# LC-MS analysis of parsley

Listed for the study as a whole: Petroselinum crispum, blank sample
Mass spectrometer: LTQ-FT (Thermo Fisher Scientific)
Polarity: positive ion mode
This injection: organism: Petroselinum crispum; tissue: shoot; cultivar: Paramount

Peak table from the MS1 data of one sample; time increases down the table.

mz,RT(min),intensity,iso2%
368.5958,11.38,7.4e4,-
714.6372,11.38,6.6e4,-
768.6345,11.38,6.4e4,-
954.5289,11.38,5.7e4,-
629.6754,11.38,5.4e4,-
713.6386,11.38,5.0e4,-
636.6546,11.38,5.0e4,-
840.5775,11.38,4.9e4,-
804.5769,11.38,4.9e4,-
972.5023,11.38,4.8e4,-
1038.4916,11.38,4.3e4,-
770.6311,11.38,4.2e4,-
759.5986,11.38,4.1e4,-
883.5582,11.38,3.7e4,-
753.6326,11.40,6.8e4,-
1136.4264,11.40,6.5e4,-
1032.5222,11.40,5.8e4,-
673.6544,11.40,5.3e4,-
755.6195,11.40,5.2e4,-
757.6160,11.40,4.2e4,-
448.5406,11.40,3.5e4,-
368.6035,11.42,5.8e4,-
561.6344,11.42,5.1e4,-
480.7068,11.42,3.9e4,-
799.5938,11.42,3.7e4,-
448.2614,11.42,3.5e4,-
502.6462,11.45,1.2e5,-
862.6045,11.45,1.1e5,-
864.6021,11.45,1.1e5,-
780.6395,11.45,9.9e4,-
764.6661,11.45,9.7e4,-
789.8645,11.45,9.0e4,-
946.5651,11.45,9.0e4,-
670.6717,11.45,8.2e4,-
1014.5534,11.45,7.0e4,-
274.8733,11.45,5.9e4,-
1348.9166,11.45,5.9e4,-
610.5694,11.45,5.2e4,-
800.6091,11.45,4.1e4,-
526.7576,11.47,1.2e5,-
618.6618,11.47,1.1e5,-
700.6252,11.47,9.6e4,-
702.6233,11.47,9.3e4,-
448.7413,11.47,9.1e4,-
784.5870,11.47,8.3e4,-
208.8840,11.47,8.0e4,-
822.6201,11.47,6.2e4,-
1030.5262,11.47,6.2e4,-
394.9151,11.47,5.4e4,-
788.5811,11.47,5.3e4,-
1038.4703,11.47,5.1e4,-
906.5810,11.47,4.6e4,-
520.9645,11.47,4.1e4,-
829.6087,11.47,4.1e4,-
959.5224,11.47,3.9e4,-
327.5530,11.47,3.8e4,-
368.5871,11.47,3.7e4,-
1214.4249,11.47,3.6e4,-
519.3364,11.47,3.6e4,-
532.7029,11.49,1.3e5,-
616.6643,11.49,1.2e5,-
932.5902,11.49,1.0e5,-
954.5084,11.49,1.0e5,-
584.7120,11.49,9.4e4,-
786.5854,11.49,9.2e4,-
481.1349,11.49,7.6e4,-
948.5630,11.49,7.5e4,-
425.3033,11.49,7.1e4,-
1006.5197,11.49,6.6e4,-
952.5101,11.49,6.6e4,-
364.7798,11.49,6.3e4,-
779.6399,11.49,6.2e4,-
280.8184,11.49,4.8e4,-
788.6263,11.49,4.7e4,-
564.7173,11.49,4.4e4,-
665.6568,11.49,4.4e4,-
428.8202,11.49,4.3e4,-
258.8995,11.49,4.2e4,-
518.5884,11.49,4.2e4,-
450.7393,11.49,3.9e4,-
845.0755,11.49,3.8e4,-
1174.4405,11.49,3.7e4,-
930.5921,11.51,1.3e5,-
848.6279,11.51,9.8e4,-
868.5492,11.51,9.1e4,-
596.7429,11.51,9.0e4,-
870.5470,11.51,8.7e4,-
520.7133,11.51,8.7e4,-
342.8608,11.51,7.7e4,-
613.6912,11.51,7.6e4,-
560.7598,11.51,7.1e4,-
1353.9924,11.51,7.1e4,-
737.6603,11.51,6.2e4,-
872.5443,11.51,6.2e4,-
519.9614,11.51,5.6e4,-
517.3467,11.51,5.4e4,-
518.9622,11.51,5.3e4,-
717.7219,11.51,5.2e4,-
653.6986,11.51,5.1e4,-
544.7165,11.51,5.1e4,-
479.8527,11.51,4.4e4,-
611.6062,11.51,4.3e4,-
703.6649,11.51,4.3e4,-
520.2119,11.51,4.1e4,-
1089.4795,11.51,4.0e4,-
874.5598,11.51,4.0e4,-
1036.4736,11.51,3.9e4,-
516.7282,11.51,3.9e4,-
1098.5132,11.51,3.5e4,-
660.6855,11.51,3.4e4,-
1127.6331,11.53,1.3e5,-
560.3235,11.53,1.3e5,-
748.6441,11.53,1.3e5,-
614.7389,11.53,1.3e5,-
1124.1128,11.53,1.2e5,-
668.7167,11.53,1.2e5,-
696.6784,11.53,1.1e5,-
680.7046,11.53,1.1e5,-
1122.3608,11.53,1.1e5,-
500.7936,11.53,1.1e5,-
752.6788,11.53,1.0e5,-
1125.8702,11.53,1.0e5,-
677.0197,11.53,9.7e4,-
516.9753,11.53,9.0e4,-
534.7005,11.53,7.9e4,-
512.7818,11.53,7.8e4,-
846.0685,11.53,7.7e4,-
483.0714,11.53,7.2e4,-
519.5862,11.53,7.0e4,-
1016.5511,11.53,7.0e4,-
920.5587,11.53,7.0e4,-
368.5990,11.53,6.2e4,-
460.7587,11.53,6.2e4,-
839.1672,11.53,6.1e4,-
1004.5630,11.53,5.9e4,-
517.9669,11.53,5.9e4,-
425.3159,11.53,5.7e4,-
832.5819,11.53,5.7e4,-
648.7038,11.53,5.6e4,-
671.9660,11.53,5.3e4,-
1129.4022,11.53,5.0e4,-
956.5056,11.53,4.8e4,-
748.6187,11.53,4.7e4,-
736.6617,11.53,4.5e4,-
450.7867,11.53,4.4e4,-
1351.4481,11.53,4.0e4,-
744.6493,11.53,3.9e4,-
706.6438,11.53,3.9e4,-
884.6458,11.53,3.8e4,-
858.6081,11.53,3.7e4,-
828.6113,11.53,3.7e4,-
712.6272,11.53,3.6e4,-
562.3654,11.53,3.4e4,-
519.2116,11.56,1.3e5,-
747.0908,11.56,1.2e5,-
922.5572,11.56,1.2e5,-
1382.1705,11.56,1.1e5,-
837.5962,11.56,1.0e5,-
1050.4973,11.56,1.0e5,-
585.7108,11.56,1.0e5,-
836.6379,11.56,1.0e5,-
670.7144,11.56,9.9e4,-
1105.7532,11.56,9.7e4,-
394.9248,11.56,9.6e4,-
838.6371,11.56,8.6e4,-
920.6022,11.56,7.8e4,-
586.7531,11.56,7.4e4,-
821.6199,11.56,6.7e4,-
482.1012,11.56,6.6e4,-
480.4929,11.56,6.5e4,-
751.7699,11.56,6.1e4,-
863.6042,11.56,5.8e4,-
518.3397,11.56,5.6e4,-
800.6860,11.56,5.4e4,-
754.1360,11.56,5.4e4,-
957.1304,11.56,5.3e4,-
738.6599,11.56,5.3e4,-
885.6478,11.56,5.3e4,-
750.9861,11.56,5.1e4,-
816.6257,11.56,5.1e4,-
1116.4882,11.56,5.1e4,-
611.7174,11.56,5.0e4,-
1118.8734,11.56,4.9e4,-
747.8668,11.56,4.8e4,-
294.8434,11.56,4.7e4,-
664.6577,11.56,4.7e4,-
517.2227,11.56,4.1e4,-
1007.5211,11.56,4.0e4,-
746.6464,11.56,3.9e4,-
716.6469,11.56,3.8e4,-
884.5705,11.56,3.7e4,-
450.2232,11.56,3.7e4,-
527.0742,11.56,3.5e4,-
462.7661,11.58,1.2e5,-
1130.4640,11.58,1.2e5,104
675.7492,11.58,1.1e5,-
426.8223,11.58,1.1e5,-
838.5944,11.58,1.1e5,-
836.5978,11.58,1.0e5,-
921.5571,11.58,9.4e4,-
